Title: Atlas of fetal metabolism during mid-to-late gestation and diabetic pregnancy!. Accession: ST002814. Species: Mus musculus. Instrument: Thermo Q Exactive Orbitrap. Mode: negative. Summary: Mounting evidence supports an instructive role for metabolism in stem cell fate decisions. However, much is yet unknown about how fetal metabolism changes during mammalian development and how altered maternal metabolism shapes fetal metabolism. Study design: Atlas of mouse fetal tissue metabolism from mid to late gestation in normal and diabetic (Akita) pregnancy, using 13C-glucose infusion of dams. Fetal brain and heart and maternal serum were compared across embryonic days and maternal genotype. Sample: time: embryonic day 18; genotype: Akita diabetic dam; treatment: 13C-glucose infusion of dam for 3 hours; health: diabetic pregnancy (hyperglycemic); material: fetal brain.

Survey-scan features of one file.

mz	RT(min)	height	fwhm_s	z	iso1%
217.013	10.79	2.5e4	20	-	-
234.982	10.79	2.4e4	24	-	-
215.998	10.79	2.1e4	17	-	-
115.020	10.79	1.9e4	24	-	-
190.983	10.79	1.7e4	30	-	-
193.044	10.79	1.7e4	17	-	-
216.010	10.79	1.6e4	24	-	-
171.075	10.79	1.6e4	102	-	-
371.971	10.79	1.4e4	24	-	-
369.034	10.79	1.3e4	14	-	-
167.052	10.79	1.2e4	44	-	-
548.889	10.79	1.2e4	20	-	-
262.055	10.85	8.8e4	24	-	-
191.011	10.85	7.3e4	20	-	-
191.994	10.85	4.0e4	27	-	-
191.000	10.85	3.1e4	27	-	-
191.036	10.85	3.1e4	30	-	-
184.951	10.85	2.4e4	99	-	-
192.040	10.85	1.5e4	24	-	-
182.926	10.85	1.4e4	44	-	-
542.885	10.85	1.3e4	24	-	-
195.002	10.85	1.2e4	24	-	-
253.983	10.85	1.2e4	27	-	-
154.963	10.85	1.0e4	24	-	-
361.971	10.90	2.1e4	30	-	-
171.999	10.90	1.7e4	30	-	-
169.992	10.90	1.7e4	23	-	-
251.163	10.90	1.1e4	90	-	-
312.983	10.90	9.9e3	17	-	-
339.989	10.96	1.8e5	27	-	-
341.996	10.96	1.6e5	30	-	-
340.993	10.96	1.4e5	30	-	-
345.006	10.96	1.3e5	30	-	-
205.033	10.96	8.4e4	20	-	-
175.023	10.96	8.3e4	44	-	-
342.999	10.96	6.3e4	30	-	-
190.987	10.96	4.6e4	24	-	-
264.973	10.96	4.5e4	27	-	-
404.128	10.96	4.4e4	20	-	-
344.003	10.96	4.2e4	27	-	-
182.945	10.96	3.1e4	34	-	-
180.950	10.96	2.4e4	126	-	-
244.044	10.96	2.0e4	23	-	-
191.032	10.96	1.9e4	13	-	-
362.975	10.96	1.8e4	30	-	-
170.494	10.96	1.6e4	30	-	-
192.004	10.96	1.5e4	24	-	-
366.988	10.96	1.4e4	30	-	-
184.942	10.96	1.1e4	13	-	-
480.926	10.96	9.9e3	17	-	-
251.468	11.01	1.9e5	27	2	23
503.941	11.01	1.2e5	27	-	-
249.143	11.01	9.1e4	20	-	-
525.015	11.01	4.5e4	17	-	-
260.473	11.01	4.4e4	24	-	-
187.143	11.01	3.0e4	24	-	-
300.456	11.01	2.2e4	30	-	-
363.978	11.01	1.7e4	30	-	-
521.953	11.01	1.7e4	20	-	-
364.982	11.01	9.7e3	48	-	-
148.059	11.01	9.6e3	114	-	-
128.070	11.07	4.3e4	30	-	-
189.123	11.07	4.1e4	20	-	-
252.467	11.07	2.5e4	20	-	-
286.066	11.07	2.5e4	14	-	-
525.922	11.07	2.4e4	27	-	-
601.919	11.07	1.4e4	13	-	-
505.944	11.07	1.3e4	14	-	-
398.952	11.07	1.2e4	20	-	-
304.059	11.13	1.1e5	20	-	-
370.018	11.13	4.3e4	24	-	-
190.990	11.13	2.3e4	45	-	-
485.049	11.13	2.0e4	13	-	-
204.031	11.13	1.9e4	20	-	-
250.028	11.13	1.3e4	17	-	-
338.046	11.13	1.3e4	31	-	-
192.997	11.13	1.3e4	34	-	-
462.063	11.18	1.8e5	20	-	-
463.067	11.18	1.0e5	17	-	-
230.528	11.18	1.0e5	20	-	-
464.070	11.18	8.1e4	17	1	48
231.029	11.18	6.1e4	20	-	-
231.531	11.18	5.1e4	17	-	-
248.021	11.18	4.3e4	31	-	-
232.033	11.18	2.9e4	13	-	-
484.045	11.18	2.9e4	17	-	-
196.927	11.18	2.4e4	96	-	-
251.039	11.18	1.8e4	24	-	-
249.025	11.18	1.5e4	20	-	-
486.052	11.18	1.3e4	13	-	-
198.916	11.18	1.1e4	120	-	-
189.071	11.18	1.0e4	17	-	-
259.969	11.18	9.9e3	37	-	-
131.081	11.24	1.0e5	24	-	-
422.084	11.24	8.7e4	17	1	25
182.954	11.24	6.6e4	127	-	-
432.968	11.24	3.4e4	20	-	-
238.908	11.24	2.0e4	93	-	-
116.981	11.24	1.8e4	31	-	-
260.890	11.24	1.8e4	83	-	-
305.045	11.24	1.4e4	14	-	-
161.007	11.24	1.3e4	18	-	-
368.997	11.24	1.2e4	20	-	-
376.097	11.24	1.1e4	38	-	-
118.950	11.29	7.2e4	208	-	-
182.955	11.29	6.9e4	21	-	-
136.960	11.29	4.2e4	130	-	-
432.123	11.29	3.1e4	21	-	-
182.929	11.29	3.0e4	103	-	-
386.031	11.29	1.2e4	24	-	-
161.992	11.29	1.2e4	120	-	-
313.002	11.29	1.1e4	83	-	-
201.984	11.29	9.7e3	34	-	-
215.091	11.29	9.5e3	70	-	-
320.976	11.35	4.4e4	17	-	-
235.952	11.35	4.0e4	79	-	-
160.891	11.35	3.9e4	28	-	-
164.893	11.35	2.6e4	28	-	-
315.846	11.35	2.4e4	21	-	-
158.891	11.35	2.1e4	28	-	-
241.868	11.35	1.6e4	24	-	-
317.846	11.35	1.4e4	24	-	-
320.848	11.35	1.4e4	24	-	-
167.942	11.35	1.1e4	73	-	-
94.976	11.35	9.5e3	83	-	-
238.868	11.41	1.8e5	28	-	-
237.869	11.41	1.8e5	28	-	-
234.870	11.41	1.6e5	28	-	-
239.869	11.41	1.0e5	28	-	-
242.871	11.41	9.9e4	28	-	-
236.868	11.41	9.8e4	28	-	-
162.891	11.41	5.9e4	28	-	-
159.892	11.41	3.7e4	28	-	-
156.893	11.41	3.6e4	28	-	-
318.846	11.41	3.4e4	24	-	-
316.845	11.41	2.4e4	21	-	-
161.892	11.41	2.4e4	28	-	-
312.847	11.41	2.2e4	21	-	-
184.933	11.41	2.0e4	58	-	-
411.087	11.41	1.7e4	56	-	-
314.845	11.41	1.5e4	21	-	-
147.028	11.47	2.1e5	31	1	6
302.050	11.47	6.8e4	21	-	-
328.056	11.47	2.0e4	100	-	-
182.940	11.47	1.7e4	110	-	-
168.989	11.53	1.5e5	21	-	-
360.968	11.53	1.5e5	24	-	-
382.950	11.53	3.7e4	21	-	-
404.128	11.53	3.4e4	18	-	-
436.963	11.53	2.8e4	21	-	-
458.945	11.53	2.4e4	21	-	-
252.922	11.53	2.3e4	65	-	-
289.008	11.53	1.7e4	17	-	-
480.927	11.53	1.5e4	24	-	-
229.952	11.53	9.9e3	28	-	-
400.948	11.53	9.8e3	14	-	-
173.007	11.59	1.7e5	17	-	-
582.033	11.59	5.4e4	21	1	53
497.062	11.59	4.6e4	21	-	-
601.006	11.59	4.3e4	21	1	31
237.005	11.59	4.3e4	17	-	-
585.043	11.59	4.0e4	17	-	-
584.039	11.59	1.9e4	17	-	-
622.988	11.59	1.7e4	14	-	-
202.941	11.59	1.3e4	45	-	-
187.118	11.64	1.6e4	28	-	-
559.925	11.64	1.6e4	28	-	-
271.471	11.70	1.0e5	31	2	25
159.112	11.70	7.3e4	28	-	-
279.071	11.70	2.3e4	24	-	-
139.005	11.70	2.3e4	83	-	-
199.104	11.70	1.6e4	24	-	-
641.923	11.70	1.4e4	35	-	-
297.151	11.70	1.2e4	120	-	-
106.942	11.70	1.1e4	120	-	-
587.911	11.70	1.1e4	21	-	-
217.102	11.70	1.1e4	14	-	-
301.052	11.70	1.1e4	21	-	-
99.006	11.70	9.8e3	14	-	-
565.928	11.76	3.6e4	31	-	-
196.893	11.76	2.6e4	59	-	-
272.469	11.76	1.2e4	28	-	-
243.094	11.76	1.2e4	14	-	-
581.907	11.76	9.8e3	17	-	-
286.011	11.82	2.9e4	103	-	-
273.889	11.82	2.3e4	45	-	-
134.893	11.87	1.5e4	67	-	-
270.887	11.87	1.1e4	35	-	-
118.925	11.94	6.2e4	45	-	-
273.881	11.94	5.0e4	45	-	-
136.948	11.94	3.9e4	89	-	-
350.858	11.94	2.6e4	42	-	-
274.879	11.94	1.9e4	38	-	-
272.017	11.94	1.8e4	69	-	-
184.936	11.94	1.5e4	66	-	-
116.930	11.94	1.4e4	32	-	-
187.903	11.94	1.4e4	49	-	-
242.912	11.94	1.2e4	66	-	-
566.932	11.94	1.1e4	21	-	-
155.069	11.94	9.9e3	73	-	-
114.932	11.99	1.2e5	42	-	-
323.144	11.99	9.7e4	28	1	15
192.909	11.99	9.7e4	48	-	-
140.964	11.99	9.6e4	76	1	13
250.035	11.99	6.1e4	89	-	-
138.939	11.99	3.1e4	86	-	-
192.917	11.99	2.5e4	96	-	-
156.919	11.99	2.3e4	38	-	-
244.904	11.99	1.8e4	35	-	-
345.125	11.99	1.8e4	24	-	-
174.916	11.99	1.6e4	89	-	-
485.195	11.99	1.5e4	21	-	-
282.904	11.99	1.3e4	32	-	-
206.935	11.99	1.1e4	32	-	-
152.969	11.99	9.6e3	52	-	-
143.914	12.05	1.5e5	52	-	-
156.941	12.05	8.9e4	83	-	-
206.045	12.05	8.3e4	89	-	-
158.942	12.05	7.6e4	96	-	-
196.901	12.05	6.6e4	45	-	-
180.956	12.05	6.5e4	66	1	12
228.930	12.05	5.7e4	62	-	-
224.914	12.05	5.3e4	83	-	-
222.913	12.05	4.5e4	76	-	-
328.923	12.05	3.6e4	66	-	-
290.892	12.05	3.5e4	38	-	-
254.917	12.05	3.0e4	66	-	-
152.925	12.05	2.6e4	126	-	-
116.940	12.05	2.6e4	42	-	-
312.009	12.05	2.4e4	69	-	-
298.911	12.05	2.2e4	56	-	-
138.908	12.05	2.2e4	45	-	-
268.069	12.05	2.1e4	86	-	-
134.971	12.05	2.0e4	83	-	-
314.884	12.05	2.0e4	45	-	-
184.952	12.05	1.9e4	21	-	-
194.938	12.05	1.8e4	76	-	-
116.931	12.05	1.7e4	35	-	-
294.902	12.05	1.7e4	56	-	-
258.890	12.05	1.5e4	73	-	-
194.933	12.05	1.4e4	35	-	-
236.920	12.05	1.3e4	69	-	-
328.876	12.05	1.3e4	14	-	-
305.992	12.05	1.2e4	31	-	-
368.868	12.05	1.1e4	35	-	-
166.075	12.05	1.0e4	120	-	-
188.937	12.11	9.7e4	73	-	-
250.946	12.11	5.4e4	59	-	-
176.940	12.11	4.9e4	83	-	-
166.955	12.11	4.9e4	96	-	-
246.928	12.11	4.0e4	59	-	-
204.911	12.11	3.9e4	80	-	-
206.948	12.11	3.6e4	80	-	-
99.924	12.11	3.4e4	48	-	-
290.027	12.11	2.7e4	76	-	-
264.906	12.11	2.0e4	63	-	-
220.934	12.11	2.0e4	73	-	-
144.914	12.11	2.0e4	45	-	-
158.974	12.11	1.9e4	73	-	-
240.888	12.11	1.6e4	69	-	-
148.960	12.11	1.6e4	59	-	-
162.958	12.11	1.6e4	28	-	-
132.982	12.11	1.4e4	69	-	-
154.958	12.11	1.2e4	66	-	-
280.903	12.11	1.2e4	28	-	-
172.974	12.11	1.2e4	56	-	-
310.875	12.11	1.1e4	18	-	-
320.893	12.11	1.1e4	32	-	-
290.014	12.11	1.1e4	59	-	-
216.933	12.11	1.0e4	24	-	-
244.873	12.11	9.8e3	25	-	-
234.931	12.11	9.7e3	45	-	-
122.966	12.17	1.5e5	86	-	-
94.991	12.17	1.0e5	137	-	-
184.966	12.17	8.7e4	93	-	-
140.976	12.17	5.9e4	89	-	-
182.978	12.17	2.6e4	54	-	-
182.896	12.17	2.4e4	67	-	-
194.950	12.17	1.8e4	56	-	-
176.893	12.17	1.4e4	45	-	-
215.045	12.17	1.4e4	59	-	-
189.957	12.17	1.2e4	53	-	-
99.007	12.17	9.7e3	24	-	-
173.956	12.23	4.3e4	73	-	-
174.953	12.23	2.9e4	45	-	-
116.913	12.23	2.0e4	38	-	-
276.930	12.23	2.0e4	73	-	-
116.941	12.23	1.8e4	24	-	-
194.874	12.23	1.7e4	38	-	-
200.940	12.23	1.2e4	80	-	-
240.142	12.23	9.9e3	80	-	-
94.982	12.23	9.6e3	48	-	-
154.945	12.28	6.1e4	45	-	-
291.053	12.28	4.6e4	14	-	-
243.079	12.28	4.5e4	17	-	-
285.036	12.28	4.3e4	17	-	-
287.037	12.28	4.2e4	14	-	-
232.923	12.28	4.2e4	45	-	-
309.051	12.28	2.9e4	14	-	-
241.084	12.28	2.7e4	14	-	-
258.919	12.28	2.4e4	73	-	-
269.059	12.28	2.4e4	14	-	-
343.061	12.28	1.5e4	21	-	-
265.055	12.34	1.7e5	17	-	-
313.183	12.34	1.5e5	17	-	-
170.995	12.34	1.5e5	86	-	-
203.087	12.34	1.2e5	20	-	-
115.919	12.34	1.2e5	13	-	-
229.078	12.34	8.6e4	20	-	-
245.022	12.34	8.6e4	13	-	-
219.064	12.34	7.5e4	20	-	-
331.181	12.34	7.3e4	13	-	-
251.061	12.34	4.9e4	14	-	-
223.086	12.34	4.3e4	30	-	-
406.899	12.34	4.1e4	21	-	-
269.071	12.34	4.1e4	17	-	-
201.032	12.34	3.5e4	13	-	-
146.093	12.34	2.2e4	23	-	-
170.099	12.34	2.1e4	48	-	-
381.201	12.34	2.1e4	20	-	-
293.174	12.34	2.0e4	373	-	-
419.147	12.34	2.0e4	13	-	-
316.888	12.34	2.0e4	78	-	-
212.087	12.34	1.9e4	40	-	-
243.073	12.34	1.9e4	13	-	-
216.852	12.34	1.8e4	38	-	-
188.091	12.34	1.8e4	88	-	-
116.919	12.34	1.6e4	21	-	-
336.896	12.34	1.5e4	76	-	-
205.084	12.34	1.4e4	14	-	-
201.075	12.34	1.2e4	110	-	-
99.006	12.34	1.0e4	20	-	-
386.179	12.34	9.6e3	21	-	-
440.018	12.39	1.5e5	33	1	14
111.007	12.39	1.2e5	20	-	-
182.935	12.39	9.1e4	126	-	-
462.000	12.39	6.8e4	17	-	-
553.129	12.39	6.4e4	33	-	-
510.113	12.39	5.8e4	10	-	-
504.111	12.39	5.1e4	26	-	-
510.128	12.39	4.3e4	10	-	-
526.091	12.39	3.9e4	10	-	-
575.110	12.39	3.3e4	36	-	-
441.967	12.39	2.2e4	30	-	-
233.101	12.39	1.9e4	286	-	-
441.007	12.39	1.7e4	30	-	-
361.148	12.39	1.4e4	438	-	-
112.997	12.39	1.4e4	444	-	-
245.053	12.39	1.2e4	13	-	-
223.026	12.39	1.1e4	27	-	-
195.031	12.45	1.2e5	33	1	24
488.133	12.45	1.1e5	26	1	27
182.987	12.45	9.0e4	58	-	-
182.970	12.45	7.0e4	157	-	-
490.121	12.45	6.8e4	26	-	-
320.136	12.45	6.8e4	20	-	-
320.108	12.45	3.8e4	20	-	-
213.076	12.45	2.5e4	573	-	-
158.080	12.45	1.5e4	187	-	-
142.085	12.45	1.4e4	296	-	-
132.965	12.45	1.1e4	51	-	-
167.052	12.45	1.0e4	41	-	-
172.059	12.50	2.2e5	20	1	11
324.073	12.50	2.1e5	20	-	-
320.085	12.50	2.0e5	20	-	-
80.015	12.50	1.6e5	20	-	-
679.079	12.50	1.1e5	20	1	26
325.077	12.50	1.1e5	20	-	-
531.146	12.50	1.1e5	30	-	-
302.068	12.50	9.9e4	20	-	-
301.990	12.50	8.3e4	20	-	-
302.063	12.50	7.1e4	20	-	-
129.027	12.50	6.1e4	17	-	-
159.502	12.50	3.8e4	16	-	-
107.520	12.50	3.4e4	20	-	-
129.515	12.50	3.4e4	16	-	-
417.990	12.50	3.4e4	23	-	-
128.070	12.50	3.4e4	30	-	-
874.193	12.50	3.1e4	23	-	-
110.019	12.50	2.4e4	17	-	-
198.039	12.50	2.3e4	17	-	-
307.066	12.50	2.3e4	17	-	-
160.023	12.50	2.1e4	46	-	-
327.083	12.50	1.9e4	23	-	-
100.038	12.50	1.8e4	51	-	-
126.054	12.50	1.6e4	53	-	-
478.002	12.50	1.4e4	20	-	-
297.241	12.50	1.4e4	23	-	-
173.043	12.50	1.3e4	130	-	-
424.033	12.56	2.2e5	23	1	14
984.175	12.56	1.4e5	16	1	45
284.039	12.56	1.3e5	20	-	-
196.059	12.56	1.3e5	20	-	-
71.237	12.56	1.1e5	13	-	-
150.520	12.56	9.6e4	20	-	-
173.007	12.56	9.4e4	23	-	-
380.026	12.56	6.9e4	23	-	-
306.062	12.56	5.3e4	20	-	-
852.213	12.56	5.1e4	20	1	65
398.036	12.56	5.1e4	20	-	-
